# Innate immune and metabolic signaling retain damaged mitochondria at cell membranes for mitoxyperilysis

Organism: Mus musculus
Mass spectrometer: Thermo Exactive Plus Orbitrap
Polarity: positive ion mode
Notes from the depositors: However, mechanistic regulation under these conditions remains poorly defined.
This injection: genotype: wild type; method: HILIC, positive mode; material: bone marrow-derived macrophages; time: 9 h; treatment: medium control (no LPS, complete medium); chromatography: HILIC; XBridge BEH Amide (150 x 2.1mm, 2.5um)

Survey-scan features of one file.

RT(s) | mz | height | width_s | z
1065 | 105.1039 | 1.1e6 | 9 | -
1065 | 668.9954 | 5.2e5 | 13 | -
1065 | 280.9766 | 4.5e5 | 11 | -
1067 | 296.0651 | 2.8e6 | 11 | -
1067 | 690.1045 | 2.7e6 | 11 | -
1067 | 221.0182 | 2.7e6 | 11 | -
1067 | 804.0376 | 1.6e6 | 11 | -
1067 | 886.0407 | 1.5e6 | 11 | -
1067 | 530.1456 | 1.4e6 | 9 | -
1067 | 763.0357 | 1.4e6 | 9 | -
1067 | 845.0385 | 1.0e6 | 9 | 2
1067 | 681.0332 | 9.4e5 | 11 | -
1067 | 459.0304 | 8.1e5 | 9 | -
1067 | 548.0827 | 8.0e5 | 9 | -
1067 | 195.9955 | 8.0e5 | 11 | -
1067 | 640.0327 | 7.4e5 | 13 | -
1067 | 886.5414 | 6.5e5 | 9 | -
1067 | 804.5396 | 4.7e5 | 16 | -
1067 | 623.0353 | 4.0e5 | 9 | -
1069 | 147.0763 | 3.8e6 | 11 | -
1069 | 130.0498 | 3.0e6 | 13 | -
1069 | 213.0219 | 2.9e6 | 13 | -
1069 | 441.0934 | 2.5e6 | 11 | -
1069 | 295.0244 | 2.4e6 | 13 | -
1069 | 152.0317 | 2.3e6 | 11 | -
1069 | 687.1009 | 2.0e6 | 9 | -
1069 | 445.1217 | 1.9e6 | 9 | -
1069 | 423.1398 | 1.8e6 | 9 | -
1069 | 523.0970 | 1.8e6 | 9 | -
1069 | 605.0996 | 1.7e6 | 9 | -
1069 | 359.0903 | 1.3e6 | 9 | -
1069 | 393.0171 | 1.3e6 | 9 | -
1069 | 722.0353 | 1.3e6 | 11 | -
1069 | 549.1072 | 9.2e5 | 7 | -
1069 | 803.9964 | 8.9e5 | 9 | -
1069 | 414.9992 | 8.3e5 | 11 | -
1069 | 541.0335 | 8.1e5 | 11 | -
1069 | 527.1251 | 8.0e5 | 11 | -
1069 | 721.9930 | 7.6e5 | 13 | -
1069 | 497.0026 | 7.0e5 | 11 | -
1069 | 631.1085 | 5.9e5 | 11 | -
1069 | 600.9873 | 5.5e5 | 11 | -
1069 | 192.0371 | 5.2e5 | 9 | -
1069 | 377.0273 | 4.3e5 | 9 | -
1072 | 856.0111 | 2.6e6 | 11 | -
1072 | 767.5105 | 1.6e6 | 9 | -
1072 | 310.9982 | 1.4e6 | 9 | -
1072 | 414.9832 | 1.3e6 | 9 | -
1072 | 598.9900 | 1.3e6 | 9 | -
1072 | 332.9801 | 1.3e6 | 9 | -
1072 | 639.9904 | 1.1e6 | 11 | -
1072 | 557.9882 | 1.0e6 | 13 | -
1072 | 680.9910 | 9.8e5 | 9 | -
1072 | 496.9867 | 9.1e5 | 11 | -
1072 | 626.0236 | 9.1e5 | 15 | -
1072 | 578.9889 | 8.8e5 | 9 | -
1072 | 644.5079 | 8.2e5 | 9 | -
1072 | 516.9878 | 8.1e5 | 9 | -
1072 | 762.9942 | 6.7e5 | 11 | -
1072 | 562.9656 | 6.2e5 | 9 | -
1072 | 764.9747 | 6.0e5 | 9 | -
1072 | 282.9769 | 5.1e5 | 36 | -
1072 | 769.5331 | 4.8e5 | 13 | -
1072 | 768.0126 | 4.4e5 | 13 | -
1074 | 410.9381 | 3.2e6 | 22 | -
1074 | 341.9303 | 2.1e6 | 9 | -
1074 | 562.4635 | 2.0e6 | 9 | -
1074 | 603.4655 | 1.8e6 | 9 | -
1074 | 644.4659 | 1.8e6 | 9 | -
1074 | 423.9334 | 1.7e6 | 9 | -
1074 | 284.8880 | 1.6e6 | 11 | -
1074 | 388.8728 | 1.5e6 | 11 | -
1074 | 656.9467 | 1.5e6 | 20 | -
1074 | 521.4628 | 1.4e6 | 9 | -
1074 | 552.8796 | 1.3e6 | 11 | -
1074 | 505.9369 | 1.2e6 | 9 | -
1074 | 470.8760 | 1.2e6 | 11 | -
1074 | 808.5126 | 1.2e6 | 9 | -
1074 | 473.9216 | 1.2e6 | 9 | -
1074 | 767.4694 | 1.2e6 | 9 | -
1074 | 685.4666 | 1.2e6 | 9 | -
1074 | 555.9244 | 1.1e6 | 13 | -
1074 | 685.5086 | 1.1e6 | 11 | -
1074 | 306.8698 | 1.1e6 | 9 | -
1074 | 726.5103 | 1.1e6 | 9 | -
1074 | 124.9374 | 9.8e5 | 16 | -
1074 | 262.9061 | 9.5e5 | 9 | -
1074 | 634.8812 | 9.3e5 | 11 | -
1074 | 726.4687 | 7.9e5 | 9 | -
1074 | 366.8907 | 7.2e5 | 9 | -
1074 | 890.5149 | 6.9e5 | 9 | -
1074 | 716.8837 | 6.4e5 | 13 | -
1074 | 849.4714 | 6.2e5 | 11 | -
1074 | 849.5140 | 6.2e5 | 20 | -
1074 | 62.9817 | 4.4e5 | 29 | -
1074 | 585.9349 | 4.3e5 | 18 | -
1074 | 603.5071 | 4.0e5 | 9 | -
1074 | 686.0105 | 3.7e5 | 13 | -
1074 | 738.8660 | 3.0e5 | 11 | -
1076 | 842.9328 | 3.5e6 | 29 | 1
